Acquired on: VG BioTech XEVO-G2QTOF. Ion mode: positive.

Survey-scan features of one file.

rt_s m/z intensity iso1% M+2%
726 187.127 2.1e2 - -
726 837.589 2.0e2 - -
726 409.158 1.7e2 - -
727 251.183 1.8e2 - -
727 705.514 1.7e2 - -
727 529.391 2.8e2 - -
729 354.405 4.9e2 - -
729 335.196 4.4e2 - -
729 242.284 4.3e2 - -
729 525.217 4.2e2 - -
729 236.143 2.9e2 - -
729 135.079 2.3e2 - -
729 399.190 1.7e2 - -
729 466.351 1.6e2 - -
729 383.184 1.4e2 - -
729 749.543 1.3e2 - -
729 749.502 1.2e2 - -
730 225.168 4.1e2 - -
730 207.157 2.7e2 - -
730 122.924 2.5e2 - -
730 235.183 2.1e2 - -
730 731.149 1.5e2 - -
730 102.091 1.2e2 - -
730 721.489 1.2e2 - -
731 353.212 3.4e2 - -
731 347.185 2.5e2 - -
731 431.012 2.3e2 - -
731 279.097 1.8e2 - -
731 881.608 1.5e2 - -
731 352.194 1.3e2 - -
731 112.086 4.7e2 - -
731 351.196 3.6e2 - -
731 409.174 2.3e2 - -
731 353.199 1.9e2 - -
731 191.957 1.4e2 - -
732 240.157 4.3e2 - -
732 337.211 2.2e2 - -
732 143.125 1.8e2 - -
732 331.152 1.6e2 - -
732 317.134 1.4e2 - -
733 104.109 4.5e2 - -
733 158.118 3.0e2 - -
734 365.154 2.0e2 - -
734 207.161 1.8e2 - -
734 321.145 1.4e2 - -
734 158.114 2.7e2 - -
734 284.331 2.2e2 - -
734 241.161 1.6e2 - -
734 381.178 1.4e2 - -
735 242.280 2.3e2 - -
735 198.154 1.2e2 - -
736 277.106 1.8e2 - -
736 399.199 1.7e2 - -
736 132.138 1.3e2 - -
737 335.190 3.3e2 - -
737 191.961 1.5e2 - -
737 336.051 1.4e2 - -
737 721.498 1.4e2 - -
738 525.229 5.0e2 - -
738 367.194 3.4e2 - -
738 809.545 1.3e2 - -
739 240.160 4.9e2 - -
739 153.134 4.5e2 - -
739 429.004 2.0e2 - -
739 385.192 1.7e2 - -
739 234.959 2.6e2 - -
739 170.095 2.4e2 - -
739 178.949 1.4e2 - -
740 225.169 4.3e2 - -
740 158.118 2.2e2 - -
740 354.418 2.2e2 - -
740 337.219 1.7e2 - -
740 431.001 1.6e2 - -
740 391.043 1.5e2 - -
740 121.064 1.4e2 - -
741 381.164 1.9e2 - -
741 189.962 1.6e2 - -
742 365.176 3.2e2 - -
742 429.241 3.1e2 - -
742 114.089 1.8e2 - -
742 337.208 1.7e2 - -
742 353.211 2.2e2 - -
742 139.916 1.8e2 - -
742 111.091 1.4e2 - -
744 354.409 5.1e2 - -
744 525.219 4.5e2 37 -
744 231.099 3.6e2 - -
744 251.188 1.6e2 - -
744 129.112 1.4e2 - -
745 326.375 1.4e2 - -
745 142.098 1.2e2 - -
746 349.181 4.2e2 - -
746 381.176 1.6e2 - -
746 391.031 1.3e2 - -
747 235.179 3.1e2 - -
747 537.153 1.8e2 - -
747 331.151 1.7e2 - -
747 290.144 1.6e2 - -
747 233.072 1.3e2 - -
747 207.155 2.2e2 - -
747 275.122 1.8e2 - -
748 536.169 5.4e2 - -
748 171.150 4.7e2 - -
748 383.171 1.6e2 - -
749 429.002 3.3e2 - -
749 569.353 2.0e2 - -
749 102.092 1.4e2 - -
749 321.142 1.3e2 - -
749 112.089 3.1e2 - -
749 234.961 3.1e2 - -
749 122.923 2.1e2 - -
749 246.115 2.0e2 - -
749 383.184 1.9e2 - -
749 705.141 1.6e2 - -
749 391.288 1.3e2 - -
750 349.177 5.1e2 - -
750 242.287 2.9e2 - -
750 184.134 1.4e2 - -
751 367.186 3.8e2 - -
751 525.234 3.2e2 - -
751 158.118 2.2e2 - -
751 355.415 1.6e2 - -
751 136.018 1.4e2 - -
751 706.139 1.2e2 - -
751 236.964 5.2e2 - -
751 565.152 1.9e2 - -
751 198.146 1.5e2 - -
751 189.962 1.4e2 - -
754 240.161 6.0e2 - -
754 557.109 4.1e2 - -
754 425.161 2.3e2 - -
754 122.927 1.8e2 - -
754 235.174 1.7e2 - -
754 102.072 1.4e2 - -
755 351.189 3.8e2 - -
755 231.102 3.0e2 - -
755 129.065 1.4e2 - -
755 731.137 1.4e2 - -
755 130.158 6.0e2 - -
755 202.181 4.8e2 24 -
755 171.146 3.1e2 - -
755 431.007 1.8e2 - -
755 103.954 1.5e2 - -
756 236.960 3.4e2 - -
756 240.151 1.9e2 - -
756 140.108 1.2e2 - -
757 225.167 5.0e2 - -
757 254.156 4.2e2 - -
757 200.162 2.7e2 - -
757 121.064 2.7e2 - -
757 363.162 2.1e2 - -
757 154.143 1.4e2 - -
757 226.177 3.3e2 - -
757 116.106 1.3e2 - -
758 335.195 4.0e2 - -
758 171.150 3.2e2 - -
758 235.183 1.9e2 - -
758 240.160 5.9e2 - -
758 428.996 3.8e2 31 -
758 236.143 3.6e2 - -
758 246.120 1.6e2 - -
759 279.097 1.8e2 - -
760 226.180 2.9e2 - -
760 429.245 2.8e2 - -
760 111.092 2.1e2 - -
760 142.098 1.3e2 - -
761 367.200 1.7e2 - -
761 187.124 1.4e2 - -
761 282.217 1.4e2 - -
762 365.165 3.7e2 - -
762 236.141 1.5e2 - -
762 379.145 1.4e2 - -
763 234.964 5.2e2 - -
763 381.171 1.6e2 - -
763 70.065 1.4e2 - -
763 347.184 2.4e2 - -
764 351.197 2.4e2 - -
764 365.174 1.8e2 - -
765 112.085 4.0e2 - -
766 121.064 3.2e2 - -
766 204.087 2.3e2 - -
768 313.908 4.0e2 - -
768 302.898 3.9e2 - -
768 132.531 3.3e2 - -
768 114.016 3.2e2 - -
768 343.926 3.2e2 - -
768 98.963 2.1e2 - -
768 113.518 1.8e2 - -
770 158.987 4.4e2 - -
770 153.956 2.6e2 - -
770 100.510 2.3e2 - -
770 106.084 3.3e2 - -
770 196.996 1.4e2 - -
771 160.983 3.4e2 - -
771 169.086 2.2e2 - -
772 154.964 3.4e2 - -
772 137.963 3.0e2 - -
772 151.980 2.7e2 - -
772 89.504 2.1e2 - -
772 181.975 1.4e2 - -
772 187.985 1.3e2 - -
772 149.988 5.3e2 - -
772 242.984 4.8e2 - -
772 140.952 3.9e2 - -
772 186.959 2.3e2 - -
772 127.969 1.6e2 - -
772 124.956 1.2e2 - -
773 149.986 4.2e2 - -
773 109.022 2.4e2 - -
773 108.022 1.4e2 - -
773 108.964 1.4e2 - -
774 172.952 3.6e2 - -
774 178.985 2.1e2 - -
774 224.989 1.5e2 - -
774 284.911 5.4e2 - -
775 160.983 3.0e2 - -
775 229.932 2.6e2 - -
775 286.906 1.7e2 - -
775 140.948 1.5e2 - -
775 201.936 1.3e2 - -
775 213.887 2.9e2 - -
775 161.979 2.2e2 - -
775 284.905 2.9e2 - -
775 255.916 1.8e2 - -
775 141.986 1.4e2 - -
775 166.953 1.4e2 - -
775 258.908 2.7e2 - -
775 253.911 2.6e2 - -
775 353.833 1.6e2 - -
775 188.957 1.5e2 - -
775 285.913 1.4e2 - -
775 147.933 1.3e2 - -
775 249.914 3.5e2 - -
775 243.885 2.7e2 - -
775 199.981 1.7e2 - -
775 113.960 1.7e2 - -
776 283.912 2.5e2 - -
776 147.931 1.6e2 - -
776 108.961 1.3e2 - -
776 125.965 2.8e2 - -
776 258.884 2.2e2 - -
776 171.998 1.4e2 - -
776 102.013 4.1e2 - -
776 144.982 3.8e2 - -
776 256.912 3.4e2 - -
776 213.893 1.7e2 - -
777 165.985 4.6e2 - -
777 167.997 4.0e2 - -
777 242.884 2.2e2 - -
777 341.809 2.0e2 - -
777 239.892 1.6e2 - -
777 143.038 4.6e2 - -
777 126.974 4.5e2 - -
777 242.881 2.0e2 - -
777 102.033 1.5e2 - -
779 137.964 2.0e2 - -
779 174.957 1.5e2 - -
779 155.989 1.3e2 - -
779 242.980 2.8e2 - -
779 111.984 2.5e2 - -
779 91.504 2.0e2 - -
779 115.964 1.6e2 - -
779 137.985 1.3e2 - -
780 110.521 5.1e2 - -
780 181.975 2.3e2 - -
780 159.961 2.3e2 - -
780 141.981 1.8e2 - -
780 113.019 1.5e2 - -
781 146.978 1.6e2 - -
781 149.929 1.4e2 - -
781 90.011 2.3e2 - -
781 140.995 1.8e2 - -
781 200.989 1.4e2 - -
782 139.965 2.4e2 - -
782 140.950 1.8e2 - -
782 234.946 1.7e2 - -
782 155.972 1.4e2 - -
783 98.511 3.9e2 - -
783 130.007 3.8e2 - -
783 147.934 1.5e2 - -
783 138.995 1.3e2 - -
783 187.959 1.2e2 - -
783 169.964 2.8e2 - -
783 109.022 2.5e2 - -
783 128.972 2.0e2 - -
783 234.959 2.0e2 - -
783 242.984 1.8e2 - -
783 140.960 1.3e2 - -
784 131.929 1.7e2 - -
784 90.007 1.6e2 - -
785 154.966 5.8e2 - -
785 282.908 1.6e2 - -
787 142.959 2.7e2 - -
787 193.929 2.5e2 - -
787 242.980 1.4e2 - -
787 180.989 3.3e2 - -
787 183.987 2.8e2 - -
787 143.952 1.4e2 - -
787 147.972 1.3e2 - -
788 172.961 1.7e2 - -
788 185.965 1.2e2 - -
789 90.504 2.2e2 - -
789 139.986 1.6e2 - -
789 236.943 2.2e2 - -
789 200.971 1.8e2 - -
789 114.967 1.7e2 - -
789 183.991 1.5e2 - -
789 208.941 1.3e2 - -
790 182.959 3.7e2 - -
790 193.926 3.6e2 - -
790 234.942 1.6e2 - -
790 202.949 3.6e2 - -
790 142.954 3.6e2 - -
790 143.957 3.1e2 - -
790 149.934 1.5e2 - -
792 199.988 4.0e2 - -
792 184.962 1.5e2 - -
792 144.985 1.5e2 - -
792 183.984 1.4e2 - -
792 186.987 1.3e2 - -
792 96.960 3.5e2 - -
792 234.950 2.0e2 - -
792 172.960 1.7e2 - -
792 141.984 1.6e2 - -
792 276.891 1.6e2 - -
793 128.970 1.8e2 - -
795 114.972 2.1e2 - -
795 131.967 1.6e2 - -
795 201.955 1.4e2 - -
796 182.963 4.0e2 - -
796 112.955 1.9e2 - -
797 142.961 3.3e2 - -
797 276.897 1.9e2 - -
797 138.479 1.2e2 - -
798 89.503 2.2e2 - -
798 187.959 2.0e2 - -
798 140.993 1.3e2 - -
799 182.962 3.2e2 - -
799 102.013 1.6e2 - -
799 180.990 1.4e2 - -
800 111.018 3.0e2 - -
800 201.960 1.2e2 - -
801 142.958 3.4e2 - -
801 184.959 1.4e2 - -
803 193.933 1.5e2 - -
803 142.965 2.3e2 - -
803 184.963 1.5e2 - -
803 131.933 1.3e2 - -
804 145.930 3.2e2 - -
804 114.969 2.1e2 - -
804 202.948 1.7e2 - -
805 258.881 2.0e2 - -
805 236.940 1.4e2 - -
805 111.023 1.3e2 - -
805 169.982 2.3e2 - -
805 102.014 1.8e2 - -
805 171.149 1.4e2 - -
805 199.992 1.2e2 - -
806 184.989 3.0e2 - -
806 156.963 2.9e2 - -
806 275.891 2.7e2 - -
806 89.506 1.7e2 - -
806 258.885 2.9e2 - -
806 111.967 1.3e2 - -
807 184.983 3.5e2 - -
807 112.956 1.8e2 - -
807 139.989 1.4e2 - -
807 114.964 1.4e2 - -
807 147.929 1.3e2 - -
808 182.961 1.8e2 - -
808 304.890 1.2e2 - -
808 180.988 1.5e2 - -
809 154.965 3.4e2 - -
809 161.971 1.8e2 - -
809 186.984 1.4e2 - -
809 128.973 1.3e2 - -
811 241.882 2.2e2 - -
811 183.983 1.3e2 - -
811 143.959 5.1e2 - -
811 184.987 3.8e2 - -
811 145.957 2.0e2 - -
812 140.998 1.5e2 - -
812 131.972 1.4e2 - -
812 202.955 1.3e2 - -
812 172.978 1.5e2 - -
813 139.962 6.0e2 - -
813 195.991 1.4e2 - -
813 193.931 1.6e2 - -
813 145.923 1.5e2 - -
813 154.986 1.5e2 - -
814 114.967 1.7e2 - -
814 114.962 1.4e2 - -
814 156.964 2.5e2 - -
814 114.971 2.1e2 - -
814 136.953 1.8e2 - -
815 182.959 2.3e2 - -
815 303.882 1.6e2 - -
815 107.950 3.0e2 - -
815 106.993 1.4e2 - -
815 102.012 1.3e2 - -
